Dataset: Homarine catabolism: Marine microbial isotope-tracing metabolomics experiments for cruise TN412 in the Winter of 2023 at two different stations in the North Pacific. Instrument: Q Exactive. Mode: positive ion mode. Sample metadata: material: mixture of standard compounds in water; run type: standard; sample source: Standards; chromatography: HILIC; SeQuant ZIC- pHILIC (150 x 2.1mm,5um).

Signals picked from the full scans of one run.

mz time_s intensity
67.042 20 6.2e4
127.112 20 3.6e4
89.060 20 2.9e4
110.072 20 2.9e4
396.395 20 2.6e4
149.117 21 8.9e4
104.009 21 3.6e4
257.153 22 1.6e5
435.182 22 6.4e4
811.803 22 4.2e4
98.985 22 3.2e4
285.200 23 9.8e4
116.017 23 5.9e4
342.107 23 5.5e4
122.097 24 6.4e4
842.802 24 3.6e4
358.201 24 3.6e4
853.793 24 3.0e4
112.421 25 4.9e4
324.217 25 2.8e4
112.174 26 5.2e4
195.088 26 4.9e4
226.180 26 3.3e4
769.812 26 2.8e4
357.967 28 2.8e4
134.064 28 4.3e4
359.888 28 2.9e4
126.128 28 2.8e4
88.113 29 1.3e5
244.264 29 3.0e4
157.123 29 2.9e4
105.043 30 3.9e4
151.097 30 3.5e4
112.076 31 7.7e4
152.047 32 3.5e4
536.166 32 3.3e4
398.994 33 2.7e4
97.065 34 2.9e4
199.181 35 3.0e4
108.058 36 3.4e4
89.060 37 2.8e4
158.154 39 3.9e4
384.359 40 4.8e4
239.149 41 3.0e4
674.838 41 2.8e4
75.056 42 9.8e4
117.091 42 3.6e4
297.041 42 2.9e4
125.090 42 2.9e4
112.087 43 7.0e4
171.138 43 4.5e4
337.047 44 2.8e4
160.023 45 2.8e4
398.994 46 2.9e4
169.122 48 2.6e4
239.149 50 3.6e4
136.076 50 3.5e4
84.081 50 2.8e4
106.066 52 3.7e4
315.301 52 3.5e4
125.090 52 2.9e4
151.112 52 2.8e4
160.097 53 3.3e4
112.087 54 9.7e4
177.055 54 4.7e4
112.062 54 4.3e4
382.130 54 2.9e4
112.002 54 2.7e4
364.983 56 3.3e4
91.051 56 3.2e4
77.039 57 3.9e4
97.040 57 3.5e4
337.047 57 3.5e4
105.045 58 4.0e4
738.811 58 2.8e4
473.198 59 1.4e5
112.421 59 5.3e4
233.112 59 4.9e4
316.188 59 3.8e4
96.045 59 3.3e4
139.988 60 3.5e4
112.200 60 3.3e4
157.097 60 2.7e4
105.074 60 2.6e4
123.041 61 4.5e4
159.030 61 3.5e4
226.180 61 3.1e4
265.104 61 2.9e4
111.067 61 2.9e4
212.074 61 8.6e4
329.280 61 4.7e4
431.384 61 3.5e4
614.810 61 3.5e4
252.025 61 3.5e4
100.113 62 1.3e5
288.013 62 4.0e4
521.359 62 2.8e4
694.848 63 4.3e4
105.045 63 3.7e4
234.185 64 4.8e4
